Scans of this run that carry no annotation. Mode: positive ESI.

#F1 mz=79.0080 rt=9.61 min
63.998[100]
62.990[4]
62.019[8]
61.011[34]

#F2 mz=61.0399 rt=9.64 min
61.084[12]
61.065[37]
61.040[44]
61.011[100]

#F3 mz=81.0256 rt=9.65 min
79.054[5]
65.994[100]
64.986[4]
64.014[8]
63.007[37]
61.011[1]

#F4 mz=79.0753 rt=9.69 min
63.998[100]
62.990[4]
62.019[8]
61.011[34]

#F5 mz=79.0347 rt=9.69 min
63.998[100]
62.990[3]
62.019[8]
61.011[34]

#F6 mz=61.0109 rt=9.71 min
61.084[13]
61.065[42]
61.040[44]
61.011[100]

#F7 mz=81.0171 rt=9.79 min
81.017[100]
79.054[2]
65.994[59]
64.986[2]
64.014[5]
63.007[21]
61.011[1]

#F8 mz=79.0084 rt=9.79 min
63.998[100]
62.990[4]
62.019[8]
61.011[34]

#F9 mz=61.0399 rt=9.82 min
61.084[14]
61.065[39]
61.040[39]
61.011[100]

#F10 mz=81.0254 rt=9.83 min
79.054[4]
65.994[100]
64.986[4]
64.014[8]
63.007[36]
61.011[2]

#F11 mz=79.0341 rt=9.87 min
63.998[100]
62.990[4]
62.019[8]
61.011[34]

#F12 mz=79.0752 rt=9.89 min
63.998[100]
62.990[4]
62.019[8]
61.011[34]

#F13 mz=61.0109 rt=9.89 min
61.084[14]
61.065[41]
61.040[40]
61.011[100]

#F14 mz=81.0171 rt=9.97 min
81.017[100]
79.054[2]
65.994[60]
64.986[2]
64.014[5]
63.007[22]
61.011[1]

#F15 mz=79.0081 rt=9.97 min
63.998[100]
62.990[4]
62.019[8]
61.011[34]

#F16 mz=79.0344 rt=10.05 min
63.998[100]
62.990[4]
62.019[8]
61.011[34]

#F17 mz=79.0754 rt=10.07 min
63.998[100]
62.990[3]
62.019[8]
61.011[34]

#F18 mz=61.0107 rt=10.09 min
61.084[14]
61.065[43]
61.040[38]
61.011[100]

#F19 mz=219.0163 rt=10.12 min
219.017[10]
205.001[3]
201.164[1]
201.128[1]
201.102[1]
201.091[2]
176.970[2]
173.133[1]
173.096[2]
173.029[8]
159.117[2]
159.081[1]
159.013[100]
156.998[1]
149.096[1]
145.101[1]
144.998[28]
141.001[3]
130.982[7]
126.987[1]
119.086[1]
116.966[3]
95.049[1]
87.044[1]
61.011[2]

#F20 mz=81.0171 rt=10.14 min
81.017[100]
79.054[2]
65.994[58]
64.986[2]
64.014[5]
63.007[22]
61.011[1]

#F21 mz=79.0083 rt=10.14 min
63.998[100]
62.990[4]
62.019[8]
61.011[35]

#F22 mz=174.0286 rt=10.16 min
174.028[7]
160.014[100]
159.985[5]
159.104[2]
159.013[17]
157.997[4]
156.074[1]
146.060[1]
145.997[7]
145.089[1]
144.998[3]
132.081[7]
131.982[7]
131.953[4]
130.982[7]
118.065[2]
117.966[5]
116.966[9]
112.048[1]
80.945[1]

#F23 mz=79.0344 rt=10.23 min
63.998[100]
62.990[4]
62.019[8]
61.011[34]

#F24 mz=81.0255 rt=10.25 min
79.054[4]
65.994[100]
64.986[4]
64.014[9]
63.007[37]
61.011[2]

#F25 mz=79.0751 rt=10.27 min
63.998[100]
62.990[4]
62.019[9]
61.011[35]

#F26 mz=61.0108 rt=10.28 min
61.084[15]
61.065[45]
61.040[36]
61.011[100]

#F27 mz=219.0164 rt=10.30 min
219.017[12]
205.001[2]
203.993[1]
201.128[2]
201.102[1]
201.091[1]
191.107[1]
177.091[1]
176.970[2]
174.991[1]
173.133[1]
173.096[2]
173.029[8]
159.117[2]
159.081[2]
159.013[100]
156.998[1]
145.101[1]
144.998[24]
141.001[3]
131.086[1]
130.982[7]
116.966[2]
95.049[1]
61.011[2]

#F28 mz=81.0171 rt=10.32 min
81.017[100]
79.054[2]
65.994[60]
64.986[2]
64.014[5]
63.007[21]
61.011[1]

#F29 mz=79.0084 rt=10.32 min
63.998[100]
62.990[4]
62.019[8]
61.011[35]

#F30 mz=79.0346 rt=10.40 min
63.998[100]
62.990[4]
62.019[8]
61.011[34]

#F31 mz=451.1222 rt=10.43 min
451.122[100]
371.166[2]
331.173[11]

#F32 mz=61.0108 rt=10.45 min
61.084[15]
61.065[57]
61.040[37]
61.011[100]

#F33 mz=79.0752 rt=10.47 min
63.998[100]
62.990[4]
62.019[9]
61.011[34]

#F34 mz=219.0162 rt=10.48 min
219.017[11]
205.001[2]
201.127[1]
201.102[1]
201.091[1]
191.107[1]
177.128[1]
177.091[1]
176.970[2]
174.990[1]
173.096[2]
173.029[8]
159.117[2]
159.081[1]
159.013[100]
156.998[2]
145.101[1]
144.998[26]
141.001[2]
135.117[1]
130.982[8]
116.966[3]
95.049[2]
61.011[3]

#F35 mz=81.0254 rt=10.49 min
79.054[3]
65.994[100]
64.986[3]
64.014[9]
63.007[37]
61.011[2]

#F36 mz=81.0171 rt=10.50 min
81.017[100]
79.054[2]
65.994[59]
64.986[2]
64.014[6]
63.007[21]
61.011[1]

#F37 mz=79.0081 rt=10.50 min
63.998[100]
62.990[4]
62.019[8]
61.011[34]

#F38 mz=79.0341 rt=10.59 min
63.998[100]
62.990[4]
62.019[8]
61.011[35]

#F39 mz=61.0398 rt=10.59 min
61.084[12]
61.065[41]
61.040[32]
61.011[100]

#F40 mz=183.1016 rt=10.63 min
183.101[100]
168.962[9]
165.102[7]
165.091[35]
165.055[5]
164.967[4]
155.107[15]
155.086[6]
152.967[6]
151.039[7]
150.951[24]
147.081[6]
141.091[9]
138.092[13]
137.096[41]
134.957[13]
127.075[11]
125.060[10]
123.081[36]
123.044[6]
119.086[11]
113.060[4]
109.101[11]
109.065[8]
105.034[5]
104.963[4]
99.044[56]
98.984[5]
97.065[4]
95.086[14]
95.049[9]
93.070[8]
83.049[5]
81.070[9]
71.049[5]
61.011[8]

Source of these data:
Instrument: Q Exactive HF
Material: river surface water
Extract: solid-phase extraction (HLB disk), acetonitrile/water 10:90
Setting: river, Luxembourg monitoring
Method: LC-HRMS Q Exactive HF, positive mode
Study: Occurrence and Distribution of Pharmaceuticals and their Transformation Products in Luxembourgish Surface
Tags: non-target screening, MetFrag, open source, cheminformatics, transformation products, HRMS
